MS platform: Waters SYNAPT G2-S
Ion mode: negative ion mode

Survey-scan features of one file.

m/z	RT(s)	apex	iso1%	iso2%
404.193	146	6.5e5	15	2
617.204	146	1.0e5	26	-
650.214	146	2.7e4	23	-
639.186	146	6.5e3	30	-
129.055	146	6.0e3	-	-
627.810	147	9.6e3	68	-
347.135	147	7.6e3	18	-
180.066	147	5.7e3	-	-
301.141	147	5.2e3	-	-
250.072	148	1.5e4	-	-
483.098	148	5.9e3	21	12
267.135	149	6.8e3	-	-
186.114	150	7.8e3	-	-
170.082	150	5.7e3	-	-
243.124	150	5.7e3	-	-
299.078	151	1.3e4	16	-
240.124	151	7.4e3	14	-
193.035	151	4.8e3	-	-
431.099	152	1.3e5	18	3
172.098	152	2.2e4	-	-
644.110	152	1.7e4	32	11
435.142	152	1.3e4	-	-
255.066	152	1.2e4	-	-
130.087	152	1.1e4	-	-
863.207	152	1.0e4	-	-
121.029	152	7.8e3	-	-
175.025	152	7.0e3	-	-
146.061	152	6.2e3	-	-
192.067	153	7.7e4	-	-
217.108	153	1.3e4	9	-
293.016	153	1.1e4	12	10
225.113	153	6.0e3	-	-
201.113	153	5.4e3	-	-
416.193	154	3.7e4	20	-
307.140	154	2.6e4	12	-
319.140	154	1.7e4	14	-
293.064	154	8.0e3	-	-
337.039	154	8.0e3	18	-
347.135	154	5.2e3	22	-
446.995	156	7.0e3	22	14
948.446	157	1.9e4	49	-
480.005	157	9.9e3	20	14
418.209	158	2.3e5	16	3
631.220	158	2.1e4	-	-
664.230	158	7.6e3	-	-
429.084	160	1.6e4	-	-
163.040	160	1.1e4	12	-
119.050	160	7.6e3	-	-
363.130	160	7.5e3	17	-
172.098	161	9.0e4	8	-
130.087	161	4.9e4	-	-
295.130	161	1.9e4	-	-
159.066	161	1.7e4	-	-
416.194	162	2.1e4	21	-
215.092	162	1.6e4	-	-
214.108	162	1.6e4	10	-
325.093	162	9.1e3	-	-
171.103	162	9.0e3	-	-
189.077	163	1.8e4	-	-
333.156	163	6.8e3	15	-
227.129	163	4.9e3	-	-
283.083	165	3.9e4	-	-
359.136	165	6.7e3	-	-
360.148	165	6.2e3	-	-
113.024	165	5.3e3	-	-
182.082	167	1.9e5	7	-
173.082	167	9.3e3	-	-
138.092	167	9.0e3	-	-
218.997	167	8.6e3	-	-
374.183	168	9.9e3	17	-
194.046	169	1.3e5	8	-
231.078	169	1.1e5	-	-
347.135	169	8.7e4	13	3
150.056	169	8.6e4	7	-
369.117	169	5.1e3	14	-
399.167	170	9.7e3	21	-
215.093	170	6.3e3	-	-
431.099	171	1.7e5	17	3
170.082	171	1.3e4	-	-
635.200	171	1.1e4	31	-
453.081	171	1.1e4	-	-
374.136	172	1.9e4	-	-
375.167	172	1.0e4	-	-
380.176	172	4.7e3	-	-
418.209	173	1.1e4	21	-
165.055	173	8.6e3	-	-
373.151	173	8.0e3	-	-
353.101	173	7.3e3	-	-
345.156	173	6.9e3	-	-
1100.527	174	1.7e4	51	-
297.098	174	7.2e3	-	-
242.140	175	2.1e5	10	1
171.102	175	4.4e4	7	10
303.182	175	2.5e4	-	-
401.183	175	1.5e4	19	-
153.092	175	5.8e3	-	-
229.108	175	4.9e3	-	-
184.098	176	8.6e5	7	1
172.098	176	5.1e4	8	-
403.198	176	1.4e4	19	-
140.108	176	1.3e4	-	-
335.172	176	6.1e3	16	-
445.079	178	2.1e5	16	3
269.046	178	8.9e4	12	-
430.209	178	1.5e4	22	-
175.025	178	1.4e4	6	-
113.024	178	5.5e3	5	-
348.149	178	5.3e3	-	-
165.055	179	2.9e4	-	-
147.045	179	1.2e4	-	-
204.067	179	5.7e3	-	-
475.089	179	4.7e3	-	-
228.124	180	2.5e4	10	-
240.124	180	1.3e4	15	-
416.193	180	9.7e3	22	-
256.119	180	8.5e3	-	-
361.151	181	6.8e4	14	-
345.156	181	1.2e4	21	-
383.133	181	5.1e3	-	-
217.108	182	3.6e5	7	1
239.090	182	1.6e4	10	-
155.107	182	6.6e3	9	-
364.180	182	5.5e3	16	9
164.035	183	5.7e3	-	-
349.151	185	5.9e5	12	2
595.169	185	4.7e4	25	6
371.133	185	3.1e4	15	-
228.124	185	3.0e4	13	-
219.124	185	1.7e4	8	-
698.282	185	6.0e3	-	-
287.150	185	4.6e3	14	-
172.098	186	3.8e5	6	-
203.002	186	7.2e4	7	3
447.094	186	3.6e4	19	5
367.186	186	3.0e4	14	-
128.108	186	9.6e3	-	-
433.115	186	7.2e3	20	-
271.062	186	6.8e3	16	-
123.045	186	5.7e3	10	-
403.162	186	4.6e3	24	-
347.172	187	5.3e3	-	-
240.124	187	4.5e3	-	-
242.140	189	3.3e4	11	-
375.130	189	4.8e3	22	-
201.113	190	1.0e4	11	-
183.103	190	4.6e3	-	-
404.183	191	5.1e3	-	-
361.151	193	8.7e4	13	-
347.135	193	1.4e4	22	-
278.107	193	8.8e3	12	6
175.097	193	7.3e3	-	-
383.133	193	6.4e3	-	-
363.165	193	4.7e3	21	-
204.067	194	7.9e4	9	-
320.118	194	7.8e3	18	11
244.120	194	6.8e3	-	-
158.061	194	4.9e3	-	-
281.115	195	7.3e4	12	2
242.140	195	3.9e4	11	-
648.834	195	1.6e4	57	-
303.097	195	6.2e3	-	-
237.125	195	6.0e3	-	-
383.172	196	2.2e4	19	-
359.172	196	9.1e3	16	-
347.172	196	7.7e3	16	-
477.178	197	1.4e4	25	4
345.120	197	5.7e3	-	-
443.063	197	5.0e3	23	-
445.078	198	1.1e4	20	-
385.187	198	1.0e4	21	-
258.135	200	6.3e3	15	-
265.120	201	2.1e4	-	-
861.414	202	6.5e4	40	9
322.097	202	5.6e3	-	-
883.396	202	4.4e3	52	-
477.178	203	8.1e4	22	4
361.151	203	1.4e4	15	-
206.082	204	2.8e5	9	1
435.155	204	1.6e4	19	-
162.092	204	9.5e3	8	-
654.285	204	7.6e3	62	-
385.188	205	7.4e4	17	-
295.083	205	1.7e4	16	-
121.029	205	9.4e3	10	-
405.214	207	2.2e4	21	4
377.146	207	6.6e3	20	-
455.191	208	5.8e3	18	-
801.403	209	7.2e3	38	-
266.140	209	7.0e3	-	-
387.203	211	2.8e5	15	2
325.141	211	2.4e4	-	-
775.414	211	9.7e3	42	10
449.110	211	5.9e3	24	-
141.092	212	9.8e3	-	-
256.156	212	7.0e3	-	-
207.064	212	5.8e3	-	-
835.899	214	5.5e3	104	-
385.187	217	5.3e3	-	-
144.045	218	3.3e4	9	-
325.094	218	9.1e3	15	-
593.189	218	4.6e3	32	-
377.146	219	7.1e3	16	-
210.077	220	5.0e3	-	-
184.098	220	5.0e3	-	-
216.124	222	4.1e4	9	-
116.035	222	1.1e4	-	-
240.124	222	6.1e3	13	-
277.129	222	4.7e3	15	-
417.120	224	2.8e5	17	3
835.248	224	2.1e4	41	-
439.102	224	8.9e3	21	-
857.231	224	6.2e3	-	-
175.025	224	5.0e3	6	-
204.067	227	5.3e5	9	1
160.077	227	1.7e5	9	1
431.123	227	7.8e4	19	3
187.007	227	1.5e4	11	5
268.065	227	1.2e4	16	8
652.163	227	1.2e4	32	-
103.055	227	1.2e4	10	-
130.066	227	1.1e4	10	-
132.082	227	1.1e4	13	-
658.180	227	6.2e3	-	-
117.071	227	5.6e3	-	-
289.166	227	4.6e3	-	-
389.219	228	8.2e3	20	3
327.109	228	4.9e3	-	-
295.131	229	2.0e4	-	-
447.095	229	1.5e4	22	-
644.176	230	5.9e3	35	-
417.120	233	7.4e5	17	2
835.248	233	9.8e4	38	9
857.231	233	2.5e4	41	11
439.102	233	8.7e3	26	4
485.108	233	6.9e3	21	5
175.025	233	5.5e3	-	-
537.070	233	5.3e3	22	-
433.115	234	7.5e3	-	-
321.156	234	4.5e3	-	-
256.155	235	6.4e3	16	-
254.140	236	9.0e4	12	-
383.172	236	1.1e4	21	-
962.394	241	1.3e4	52	16
256.156	242	4.7e3	-	-
515.088	244	1.4e4	21	9
167.071	244	1.1e4	9	-
185.118	244	6.4e3	-	-
187.098	245	1.8e5	7	1
209.079	245	1.8e4	10	2
125.097	245	1.8e4	9	-
373.151	245	8.5e3	19	-
447.131	245	5.0e3	-	-
169.087	245	5.0e3	-	-
237.125	247	2.5e4	10	2
815.418	247	1.5e4	41	10
203.129	247	5.1e3	12	-
551.213	247	4.4e3	27	7
341.125	248	2.1e5	13	2
485.168	248	8.1e3	25	4
683.258	248	6.7e3	29	-
705.240	248	4.6e3	-	-
387.166	255	6.9e3	18	-
214.108	255	4.7e3	13	-
361.187	257	4.8e3	13	-
389.146	258	7.3e3	17	3
385.187	261	8.1e4	18	3
254.140	261	6.6e3	18	-
345.120	264	1.5e4	16	5
270.135	264	1.1e4	13	-
189.113	266	7.6e3	9	-
539.772	268	1.4e4	55	-
1080.552	269	3.2e4	51	16
373.187	269	9.1e3	18	5
1102.534	269	4.4e3	54	15
349.003	271	4.8e3	20	8
279.135	272	9.6e3	14	3
268.156	274	2.6e5	11	1
537.320	274	1.1e4	24	-
388.106	274	1.0e4	15	-
559.301	274	6.8e3	30	-
336.144	274	5.4e3	17	6
447.131	274	4.6e3	27	-
186.113	278	1.6e5	7	1
153.019	278	2.1e4	9	1
395.217	278	1.6e4	20	-
306.063	278	8.5e3	12	-
254.140	281	6.6e3	13	-
225.077	284	7.4e3	-	-
637.304	290	1.8e4	32	10
735.271	290	7.2e3	34	13
264.074	294	4.4e3	10	-
373.187	295	6.3e4	17	3
493.137	296	4.5e3	21	5
335.022	300	9.6e3	16	-
155.107	301	2.2e4	10	-
323.117	302	1.4e4	14	7
256.156	307	7.0e3	-	-
253.051	308	9.6e4	-	-
333.008	311	2.7e5	12	-
254.054	314	1.2e4	-	-
335.006	314	1.2e4	14	-
383.172	315	6.7e3	21	4
186.113	325	8.3e3	8	-
203.129	326	6.5e3	12	-
155.107	330	3.7e4	8	-
199.097	330	1.9e4	13	-
221.079	330	8.9e3	12	-
371.081	331	2.2e4	14	6
255.066	332	6.8e3	17	-
291.000	334	8.5e3	-	-
283.061	334	5.2e3	19	4
243.124	335	6.8e3	10	-
363.018	336	1.8e4	16	7
242.140	337	7.3e3	17	-
385.187	338	1.6e4	19	5
375.166	339	9.3e4	15	3
397.148	339	5.7e3	-	-
495.117	339	4.6e3	-	-
443.099	340	8.3e3	29	-
449.110	342	1.6e4	21	-
155.108	342	8.3e3	-	-
199.097	342	4.6e3	-	-
762.859	343	1.9e4	89	-
198.113	346	2.8e4	10	-
287.187	349	5.1e3	17	-
543.218	351	1.1e4	-	-
199.007	351	9.4e3	12	-
1087.445	352	1.1e5	49	-
419.229	352	2.1e4	25	-
783.827	352	2.1e4	80	-
198.113	352	1.6e4	-	-
201.113	353	5.9e5	8	1
139.113	353	3.9e4	9	-
256.156	353	2.8e4	13	-
223.095	353	2.1e4	10	-
1003.467	353	1.4e4	67	-
703.369	353	1.0e4	38	10
657.269	355	1.5e4	-	-
349.003	355	6.3e3	17	6
867.238	358	1.4e5	-	-
257.082	358	6.4e4	13	-
455.097	358	1.4e4	20	-
360.149	358	1.1e4	18	8
433.115	359	7.6e5	18	3
531.083	359	4.4e4	20	8
1145.487	359	4.0e4	56	21
553.065	359	1.5e4	22	-
175.025	359	1.5e4	-	-
771.163	359	9.6e3	-	-
487.090	359	8.4e3	-	-
570.237	359	6.5e3	-	-
113.024	359	5.0e3	-	-
337.039	360	1.5e5	12	4
572.239	360	1.9e4	59	-
821.371	360	4.5e3	-	-
387.203	361	3.3e4	17	-
199.134	361	5.9e3	15	-
217.018	361	4.8e3	-	-
197.155	362	2.1e4	12	-
463.125	362	6.4e3	24	-
389.218	364	2.2e4	20	-
373.224	364	9.2e3	-	-
419.229	364	5.1e3	-	-
213.113	367	8.4e3	-	-
563.272	368	5.2e3	-	-
836.345	371	1.2e4	91	-
387.203	372	3.6e4	18	-
946.041	373	3.6e4	109	-
431.229	373	5.9e3	-	-
401.219	374	2.5e4	-	-
337.039	374	1.9e4	14	5
242.140	374	5.1e3	-	-
360.149	375	1.1e4	18	-
419.230	375	8.0e3	16	-
286.166	376	2.7e4	-	-
415.198	376	2.4e4	23	-
255.160	377	5.6e3	-	-
355.141	378	1.1e5	-	-
321.044	379	4.1e5	12	4
198.114	380	1.3e4	-	-
212.129	380	8.2e3	-	-
245.049	380	6.0e3	11	8
331.140	382	8.5e3	22	-
445.115	383	1.1e4	-	-
215.129	383	8.5e3	-	-
472.256	384	3.0e4	21	-
302.107	384	2.4e4	15	-
351.055	384	1.2e4	18	6
377.071	384	5.8e3	20	-
415.198	385	3.6e5	17	3
360.149	385	1.0e4	-	-
229.018	385	5.4e3	17	9
269.046	386	6.7e4	12	2
198.113	386	3.9e4	-	-
401.219	387	2.6e4	19	-
881.995	387	1.3e4	95	-
385.188	387	6.8e3	-	-
290.144	387	6.3e3	-	-
459.094	387	6.0e3	26	-
349.003	388	8.4e4	14	4
